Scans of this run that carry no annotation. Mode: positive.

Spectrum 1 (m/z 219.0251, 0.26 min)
large: 84.0811 / 90.9745 / 104.1084 / 149.9915 / 177.0594 / 201.1261 / 219.0235
small: 147.1099 / 150.1383 / 150.9306 / 151.9908 / 190.0544 / 191.0405 / 203.0430

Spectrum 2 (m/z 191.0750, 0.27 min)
large: 122.9244 / 123.9297 / 174.0144 / 179.0414 / 191.0748
small: 84.9596 / 106.9465 / 124.9190 / 132.0732 / 144.0321 / 146.0068 / 149.0153 / 152.0148 / 163.1004 / 174.9942

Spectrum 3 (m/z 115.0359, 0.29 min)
large: 115.0360
small: 86.0711 / 94.0854

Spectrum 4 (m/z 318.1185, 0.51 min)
large: 136.0752 / 137.0452 / 165.0540 / 182.0798 / 183.0837 / 189.1218
small: 86.0981 / 88.0458 / 110.0305 / 110.0709 / 116.0710 / 118.0844 / 119.0519 / 123.0421 / 129.1005 / 130.0866 / 132.1009 / 137.0804 / 138.0495 / 143.1170 / 147.0439 / 147.0721 / 147.1138 / 157.1006 / 166.0539 / 171.1141 / 211.1154 / 277.1448 / 289.1210 / 299.1677 / 316.2083

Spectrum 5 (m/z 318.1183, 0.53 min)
large: 132.1012 / 136.0744 / 137.0448 / 143.1192 / 165.0536 / 182.0807 / 189.1226
small: 84.0803 / 116.0884 / 118.0835 / 119.0487 / 123.0426 / 124.0743 / 128.1075 / 129.1017 / 130.0500 / 130.0843 / 132.0826 / 137.0780 / 138.0467 / 147.0350 / 147.1147 / 152.0719 / 166.0575 / 171.1157 / 173.1363 / 175.1196 / 182.0553 / 183.0808 / 190.0660 / 203.0670 / 226.9729 / 245.0168 / 256.0096 / 271.0764 / 316.1754

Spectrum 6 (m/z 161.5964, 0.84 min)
large: 120.0800 / 130.0950 / 153.0834
small: 79.0542 / 84.0821 / 88.0742 / 100.9789 / 103.0541 / 114.0913 / 115.0458 / 116.0709 / 116.9610 / 116.9858 / 117.0745 / 118.0680 / 121.0841 / 148.9787 / 158.0880

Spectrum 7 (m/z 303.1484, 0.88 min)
large: 86.0951 / 110.0717 / 111.0741 / 116.0676 / 118.0880 / 124.0369 / 129.1010 / 133.0619 / 143.1180 / 158.0915 / 159.0760 / 161.0894 / 171.1139 / 173.1269 / 175.1074 / 186.0835 / 187.0710 / 187.1009 / 189.1235 / 199.1100 / 201.1195 / 204.0986 / 212.1180 / 257.1326 / 257.2495 / 285.1493 / 285.2780 / 286.1382
small: 115.0445 / 120.0875 / 128.1073 / 156.0736 / 160.1138 / 240.1307 / 251.1312 / 273.1576

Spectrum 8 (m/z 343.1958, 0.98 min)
large: 147.0740 / 169.1354 / 195.0763 / 244.1311 / 326.1627 / 327.1639 / 341.1425 / 343.1981
small: 87.0566 / 99.0472 / 126.1024 / 128.0598 / 148.0435 / 175.1224 / 184.0992 / 187.1053 / 210.0795 / 210.9672 / 212.1078 / 212.1302 / 228.1736 / 241.1094 / 243.1213 / 245.1028 / 265.1194 / 277.1150 / 286.1625 / 287.1154 / 300.9866 / 307.1028 / 324.1418 / 325.1267 / 327.6609 / 328.1566 / 333.6763 / 341.6828

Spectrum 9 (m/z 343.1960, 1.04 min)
large: 109.1025 / 116.8826 / 121.0628 / 136.0718 / 137.1307 / 147.0737 / 154.0851 / 169.0892 / 169.1348 / 172.0567 / 184.0948 / 185.0551 / 186.1174 / 187.1281 / 197.0844 / 199.0432 / 202.1164 / 203.1149 / 209.0418 / 232.1405 / 234.1116 / 240.1613 / 244.1315 / 245.1085 / 246.1114 / 280.1502 / 324.1193 / 325.1306 / 326.1746 / 327.1557 / 331.2235 / 334.1155 / 336.6518 / 341.1388 / 341.1925 / 343.1975

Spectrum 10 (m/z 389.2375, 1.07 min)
large: 84.0473 / 84.0808 / 86.0970 / 102.0547 / 120.0783 / 129.1065 / 130.0517 / 147.0754 / 156.0686 / 201.1212 / 215.1327 / 220.0577 / 239.0636 / 239.1481 / 240.1366 / 241.0814 / 243.1352 / 257.1277 / 258.1032 / 258.9984 / 259.1172 / 333.1839 / 346.6886 / 371.2365 / 372.2200 / 374.1388 / 376.1996 / 380.2012 / 387.1775 / 387.2755 / 387.6883 / 389.2383
small: 158.0869 / 173.0880 / 187.0739 / 298.1760

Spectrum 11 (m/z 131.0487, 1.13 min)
large: 86.0971 / 103.0549 / 131.0490
small: 104.0067 / 104.0629

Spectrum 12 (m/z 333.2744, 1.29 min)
large: 84.0443 / 86.1007 / 100.0451 / 104.0584 / 127.1617 / 129.1037 / 147.0757 / 147.1157 / 157.1337 / 158.0916 / 166.0828 / 173.1222 / 175.1063 / 180.1232 / 187.0739 / 189.0838 / 201.1212 / 205.1194 / 217.0797 / 224.0864 / 230.1373 / 297.0960 / 316.1514 / 331.0925 / 331.1910 / 331.2574 / 333.2773
small: 130.0504 / 150.0544 / 158.1429 / 162.9681 / 166.1309 / 177.1666 / 219.1023 / 270.1261 / 286.0332

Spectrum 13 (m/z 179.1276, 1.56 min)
large: 84.0804 / 86.0977 / 129.1017 / 147.1121 / 179.1262
small: 87.0975 / 91.0544 / 99.9896 / 101.0916 / 112.0866 / 116.0683 / 119.0497 / 120.9787 / 130.0850 / 131.0892 / 135.0820 / 139.9930 / 153.0655 / 155.1073 / 157.9752 / 158.0078 / 161.0784 / 163.0121 / 169.0724 / 176.0202

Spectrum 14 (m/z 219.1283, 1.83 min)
large: 84.0781 / 86.0964 / 110.0716 / 129.1015 / 156.0756 / 157.1313 / 175.1159 / 185.1278 / 219.1284
small: 130.0970 / 140.0891 / 158.0911 / 158.1354 / 163.0415 / 166.0560 / 175.9896 / 177.0008 / 183.1624 / 196.1295 / 197.1377 / 202.1206 / 202.1435 / 207.1244 / 213.1485 / 216.1509

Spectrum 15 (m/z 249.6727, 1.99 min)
large: 86.0966 / 175.1182 / 199.1791 / 200.1830 / 227.1746
small: 87.0993 / 110.0716 / 112.0866 / 115.0860 / 116.0702 / 129.1009 / 130.0939 / 140.0800 / 147.1126 / 158.0916 / 176.1222 / 185.0695 / 185.1008 / 228.1768 / 231.0759 / 232.0985 / 248.0984 / 248.1551

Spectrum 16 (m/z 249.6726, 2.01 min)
large: 86.0964 / 175.1172 / 199.1789 / 227.1732
small: 84.0785 / 87.0982 / 116.0699 / 120.0803 / 129.1012 / 130.0973 / 136.0759 / 140.0799 / 143.1161 / 144.0800 / 147.1124 / 148.0961 / 149.1022 / 158.0906 / 160.0725 / 168.0794 / 171.1823 / 172.0728 / 176.1168 / 185.0668 / 185.1022 / 186.0921 / 198.1422 / 200.1813 / 202.0830 / 214.0849 / 228.1774 / 231.0751 / 232.0972 / 248.0926

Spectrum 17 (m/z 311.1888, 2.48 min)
large: 86.0968 / 110.0705 / 157.1326 / 158.1364 / 166.0598 / 181.1077 / 185.1270 / 207.1223 / 209.1017 / 235.1175
small: 87.0995 / 111.0759 / 120.0809 / 129.1011 / 132.1007 / 136.0870 / 157.0959 / 162.1008 / 163.1015 / 186.1296 / 208.1252 / 217.1060 / 219.0879 / 219.1266 / 227.1106 / 236.1169 / 247.2412 / 265.2506 / 304.1749 / 306.1576 / 309.1860 / 311.1872

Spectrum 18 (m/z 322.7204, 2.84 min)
large: 86.0969 / 116.0720 / 136.0756 / 143.1172 / 144.1191 / 147.1120 / 164.0698 / 171.1124 / 182.0815 / 197.1271 / 260.1914 / 321.2200 / 322.7197
small: 118.0857 / 120.0815 / 126.0940 / 130.0675 / 130.0860 / 159.0850 / 171.0768 / 172.1125 / 187.1408 / 188.1477 / 213.1471 / 215.1360 / 234.1226 / 251.1547 / 258.1591 / 262.1108 / 275.1853 / 302.1821 / 305.1420 / 308.1273 / 321.1126 / 321.1485 / 321.1783

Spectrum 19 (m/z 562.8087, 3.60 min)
large: 86.0962 / 110.0711 / 116.0672 / 120.0816 / 129.1022 / 136.0730 / 159.0926 / 169.0974 / 173.1278 / 175.1200 / 187.1072 / 199.1793 / 215.1350 / 229.1552 / 233.1589 / 235.1150 / 302.1299 / 343.1620 / 344.1725 / 442.1909 / 481.2593 / 484.3055 / 553.8033 / 554.2965 / 560.3434 / 560.7919 / 561.2860 / 562.8067
small: 143.1163 / 187.1430 / 229.1130 / 319.1596 / 497.7582 / 542.2838 / 555.3073 / 560.2906

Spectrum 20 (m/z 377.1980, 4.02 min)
large: 93.0680 / 99.0810 / 116.0686 / 121.0997 / 133.0518 / 133.0964 / 163.1108 / 165.1301 / 167.1416 / 168.1089 / 169.1346 / 179.1395 / 182.1250 / 202.0546 / 205.1570 / 216.1201 / 227.1205 / 249.1561 / 251.1403 / 253.1751 / 271.2125 / 277.2153 / 278.2197 / 295.2250 / 296.2275 / 313.6715 / 316.1706 / 336.2313 / 339.1899 / 357.2250 / 358.1794 / 363.1833 / 367.7146 / 374.6736 / 375.1994 / 375.2654

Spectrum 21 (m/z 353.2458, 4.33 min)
large: 143.0839 / 157.1008 / 159.1152 / 211.1466 / 297.1818 / 317.2333 / 335.2394 / 351.1773 / 351.2176 / 353.2430
small: 81.0715 / 84.0804 / 105.0715 / 119.0965 / 129.0658 / 129.1006 / 131.0682 / 136.0847 / 147.1121 / 155.0825 / 163.1235 / 171.1201 / 185.1341 / 187.1068 / 187.1489 / 203.1436 / 204.1072 / 233.1172 / 244.1382 / 253.1612 / 255.1351 / 260.1192 / 271.1764 / 320.1543 / 323.8645 / 333.1994

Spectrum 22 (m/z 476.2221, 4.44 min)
large: 116.0684 / 117.0371 / 118.0391 / 186.0921 / 214.0864 / 215.0912 / 333.1671 / 359.1375 / 361.1562 / 473.2518 / 476.2163
small: 86.0956 / 104.0521 / 119.0384 / 122.1053 / 148.0633 / 163.1118 / 172.0883 / 181.1038 / 213.1630 / 265.0945 / 274.1858 / 278.2231 / 282.1820 / 285.1362 / 348.2422 / 362.2382 / 364.1754 / 404.2503 / 405.7299 / 421.2491 / 441.1777 / 453.1665 / 459.2709 / 465.6586 / 474.2402

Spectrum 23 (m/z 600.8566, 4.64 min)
large: 143.1167 / 147.1094 / 159.0741 / 187.0703 / 244.0915 / 270.1808 / 278.1548 / 311.1678 / 329.1840 / 355.2336 / 357.1761 / 391.2335 / 541.2988 / 547.3262 / 600.8565
small: 86.0979 / 129.1012 / 141.0670 / 169.1340 / 171.1127 / 185.1262 / 199.1772 / 240.1298 / 242.1484 / 268.1277 / 284.1997 / 286.1383 / 312.1608 / 339.1637 / 355.2670 / 383.2617 / 400.2176 / 428.2101 / 454.3002 / 548.3270 / 591.8455

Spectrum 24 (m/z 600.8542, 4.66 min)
large: 187.0701 / 244.0921 / 311.1718 / 329.1824 / 339.1665 / 355.2378 / 413.2644 / 600.8553
small: 143.1176 / 147.1128 / 157.1362 / 159.0753 / 171.1096 / 189.0809 / 220.1019 / 245.0957 / 268.1215 / 270.1768 / 278.1476 / 286.1385 / 306.1604 / 330.1744 / 357.1764 / 358.6770 / 391.2378 / 410.1979 / 429.2410 / 431.2869 / 468.3149 / 516.2570 / 538.9062 / 547.3265 / 548.3344 / 549.2179 / 575.7994 / 591.8522

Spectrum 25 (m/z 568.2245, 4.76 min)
large: 393.2128 / 411.2195 / 429.2295 / 447.2413 / 509.1878 / 527.1983 / 528.2008 / 545.2092 / 546.2109
small: 159.0783 / 199.1495 / 282.1294 / 319.2376 / 337.2517 / 355.2601 / 373.2759 / 375.1856 / 391.2786 / 394.2141 / 395.2170 / 412.2239 / 413.2735 / 430.2385 / 448.2373 / 449.2689 / 465.2497 / 466.2532 / 491.1729 / 495.3213 / 510.2024 / 529.2009 / 530.3684 / 547.2181 / 550.3817 / 565.2969 / 566.3863

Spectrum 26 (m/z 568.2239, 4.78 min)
large: 393.2092 / 411.2199 / 412.2253 / 429.2278 / 430.2354 / 447.2404 / 448.2423 / 491.1786 / 509.1887 / 527.1972 / 528.1974 / 545.2093 / 546.2097
small: 102.0548 / 159.1203 / 200.1534 / 254.2009 / 321.1302 / 339.1696 / 355.2603 / 357.1702 / 373.2629 / 391.1960 / 394.2085 / 411.1729 / 415.2087 / 431.2551 / 465.2470 / 495.2980 / 510.1918 / 529.1848 / 545.1279 / 546.3425 / 547.2155 / 548.2131 / 566.2886

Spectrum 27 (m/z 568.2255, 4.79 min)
large: 393.2103 / 411.2186 / 412.2263 / 429.2296 / 447.2375 / 527.1974 / 528.2034 / 545.2081 / 546.2100
small: 217.1503 / 291.1223 / 328.1484 / 355.2590 / 373.2726 / 394.2111 / 413.2742 / 415.2128 / 430.2325 / 448.2373 / 449.2278 / 465.2475 / 466.2561 / 491.1790 / 495.2943 / 509.1887 / 511.2024 / 529.2039 / 547.2098 / 548.2133 / 563.2248 / 566.2728 / 566.3773

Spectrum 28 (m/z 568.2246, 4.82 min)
large: 393.2079 / 411.2194 / 412.2212 / 429.2296 / 447.2411 / 527.2007 / 528.2029 / 545.2087 / 546.2121
small: 120.0829 / 131.0829 / 173.1291 / 182.0800 / 324.1832 / 355.2613 / 356.2735 / 373.2701 / 394.2195 / 413.2583 / 430.2286 / 448.2477 / 465.2538 / 466.2579 / 487.2980 / 491.1816 / 506.0414 / 509.1825 / 510.1893 / 511.1873 / 525.2103 / 529.1969 / 543.1829 / 547.2054 / 548.2170 / 549.1952

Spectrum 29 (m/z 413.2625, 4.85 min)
large: 129.0683 / 133.1003 / 141.0917 / 183.1158 / 379.2151 / 411.2386 / 411.2841 / 413.2622
small: 86.0955 / 121.1013 / 135.1181 / 141.1309 / 163.1546 / 169.0996 / 178.0913 / 221.1377 / 228.2168 / 243.0649 / 243.1683 / 249.1525 / 261.1501 / 269.1902 / 276.1572 / 286.1677 / 290.1184 / 293.1815 / 309.6903 / 347.2130 / 352.2564 / 359.2140 / 361.2412 / 373.1484 / 373.2662 / 374.2682 / 397.3215 / 411.3116

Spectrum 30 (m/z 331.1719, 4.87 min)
large: 107.0879 / 165.1267 / 181.1003 / 181.1608 / 228.1070 / 237.1604 / 272.1346 / 281.1436 / 283.1701 / 284.1719 / 289.1702 / 290.1436 / 294.2447 / 295.2109 / 299.1482 / 300.1614 / 308.1587 / 311.2935 / 312.2502 / 314.2392 / 319.6683 / 329.1842
small: 79.0557 / 83.0871 / 163.0779 / 195.1125 / 208.0431 / 227.1003 / 245.1347 / 255.1736 / 273.1017 / 283.1288 / 290.2284 / 290.3412 / 291.1516 / 315.2032

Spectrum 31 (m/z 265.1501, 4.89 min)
large: 81.0716 / 95.0892 / 170.0772 / 190.0944 / 196.0928 / 203.0574 / 206.1118 / 215.1217 / 217.0743 / 224.1264 / 232.1170 / 233.1290 / 242.1337 / 251.1408 / 254.1426 / 263.1504
small: 107.0862 / 143.0872 / 152.0661 / 157.0154 / 169.0721 / 175.0284 / 181.0521 / 185.0495 / 186.0877 / 195.0686 / 197.1302 / 203.0989 / 209.0836 / 211.0639 / 219.1703 / 225.1298 / 232.9543 / 233.2795 / 234.1325 / 245.1364

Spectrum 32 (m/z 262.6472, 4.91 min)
large: 133.0391 / 162.0626 / 165.0910 / 169.0715 / 170.0768 / 171.1201 / 178.0968 / 181.1081 / 193.0358 / 194.0492 / 196.0753 / 198.0509 / 203.1046 / 205.1078 / 209.1198 / 215.1182 / 217.2055 / 219.1364 / 223.1167 / 224.1239 / 231.1698 / 233.1274 / 234.1071 / 235.0840 / 235.1058 / 241.0727 / 241.1319 / 242.1349 / 245.1422 / 250.1344 / 253.7785 / 254.1439 / 254.7917 / 256.2166

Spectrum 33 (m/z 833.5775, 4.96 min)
large: 353.2466 / 354.2516 / 355.2623 / 371.2582 / 372.2577 / 373.2723 / 387.2527 / 389.2676 / 390.2710 / 407.2792 / 425.2904 / 426.3217
small: 145.0984 / 159.1158 / 183.1482 / 185.1282 / 207.1297 / 211.1491 / 227.1422 / 245.1519 / 247.1695 / 259.1596 / 335.2359 / 356.2757 / 369.2380 / 391.2789 / 405.2626 / 406.2622 / 408.2794 / 409.2898 / 423.2722 / 427.3190 / 429.2559 / 431.2755 / 483.2722 / 830.4487

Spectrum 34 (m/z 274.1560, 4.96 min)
large: 85.0102 / 86.1001 / 95.0597 / 95.0837 / 101.0584 / 135.0565 / 147.1177 / 157.0166 / 161.1276 / 169.1086 / 173.1277 / 183.0287 / 189.0879 / 190.0741 / 193.1271 / 195.0900 / 214.1167 / 229.0700 / 229.1272 / 232.1196 / 232.1413 / 239.1855 / 245.1362 / 249.8324 / 250.1170 / 250.1332 / 252.1317 / 254.0987 / 255.2052 / 257.1568 / 258.1586 / 259.1351 / 262.1319 / 268.1424
small: 82.0730 / 155.0901

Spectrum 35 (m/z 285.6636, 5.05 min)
large: 105.0715 / 119.0832 / 150.0641 / 159.1136 / 161.1295 / 190.0892 / 191.1051 / 197.1010 / 197.1382 / 203.0525 / 206.1131 / 215.1207 / 224.1218 / 225.1263 / 233.1286 / 233.2369 / 235.1183 / 242.1358 / 245.1371 / 251.1397 / 260.1452 / 263.1497 / 271.1205 / 272.1564
small: 97.0638 / 135.1159 / 151.0929 / 172.0948 / 173.1305 / 177.1179 / 180.0742 / 199.1524 / 229.0826 / 251.8769 / 257.1066 / 262.9036

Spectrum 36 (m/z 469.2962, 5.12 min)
large: 81.0714 / 135.1150 / 145.1007 / 159.1156 / 161.1306 / 175.1472 / 193.1204 / 355.2639 / 356.2589 / 373.2731 / 374.2787 / 393.2090 / 401.2544 / 401.7559 / 410.2595 / 410.7627 / 411.2184 / 415.3247 / 419.2642 / 419.7635 / 427.2607 / 428.2693 / 429.2346 / 430.2353 / 431.2824 / 437.2773 / 437.7780 / 446.2746 / 447.2408 / 448.2464 / 448.7886 / 457.7896 / 458.2857 / 465.2538 / 466.2505 / 467.2657

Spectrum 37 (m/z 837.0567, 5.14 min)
large: 159.1159 / 355.2619 / 356.2677 / 373.2734 / 374.2764 / 411.2179 / 426.3221 / 429.2313 / 431.2771 / 432.2801 / 447.2413 / 448.2423 / 465.2501 / 466.2513 / 632.4164 / 632.9140 / 633.4131 / 837.0589
small: 161.1317 / 181.1233 / 195.1346 / 247.1667 / 337.2493 / 353.2433 / 371.2554 / 372.2609 / 389.2646 / 391.2838 / 407.2737 / 427.2493 / 427.3279 / 430.2336 / 633.9128 / 817.5684 / 819.5034 / 820.5173

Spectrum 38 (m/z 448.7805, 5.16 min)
large: 109.0681 / 121.0564 / 145.0980 / 198.1398 / 228.1826 / 253.1454 / 255.1722 / 269.1857 / 271.2036 / 337.2466 / 353.2422 / 355.2610 / 357.2654 / 371.2307 / 371.2620 / 373.1951 / 373.2731 / 389.2650 / 391.2806 / 395.2154 / 401.2476 / 410.2545 / 410.7538 / 411.2213 / 418.2563 / 427.6581 / 427.7660 / 428.2650 / 430.2394 / 430.3058 / 432.2974 / 437.2632 / 437.7708 / 445.2359 / 446.2996 / 447.2383

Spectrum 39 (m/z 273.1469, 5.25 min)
large: 128.1586 / 147.1178 / 157.0186 / 159.1152 / 160.1267 / 167.0376 / 170.0959 / 174.0859 / 202.0894 / 203.0260 / 205.1036 / 206.1182 / 215.1156 / 215.2744 / 222.1097 / 223.1154 / 223.9589 / 224.1254 / 225.1329 / 225.1901 / 227.1356 / 232.0646 / 232.1217 / 233.8275 / 234.0659 / 234.1169 / 241.1285 / 243.0856 / 243.1380 / 250.1336 / 250.8940 / 251.1265 / 254.1414 / 255.1617 / 263.1442 / 271.1482

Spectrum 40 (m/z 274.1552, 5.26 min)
large: 79.0579 / 81.0691 / 110.9748 / 120.0855 / 121.0610 / 121.0972 / 125.0392 / 135.1143 / 150.9858 / 153.1253 / 169.0090 / 177.0869 / 181.1188 / 185.0496 / 201.1611 / 206.1140 / 211.1143 / 215.1195 / 217.8584 / 220.1227 / 223.1008 / 224.1213 / 225.1247 / 227.1243 / 229.0953 / 233.1256 / 236.1185 / 241.0997 / 242.1357 / 247.1391 / 250.0966 / 250.1363 / 254.1457 / 260.1393 / 263.1482 / 266.1111

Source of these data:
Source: Mus musculus
Instrument: maXis
Preparation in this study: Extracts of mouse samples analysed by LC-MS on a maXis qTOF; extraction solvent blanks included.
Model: MUP-uPA
Genotype: wild type
Study: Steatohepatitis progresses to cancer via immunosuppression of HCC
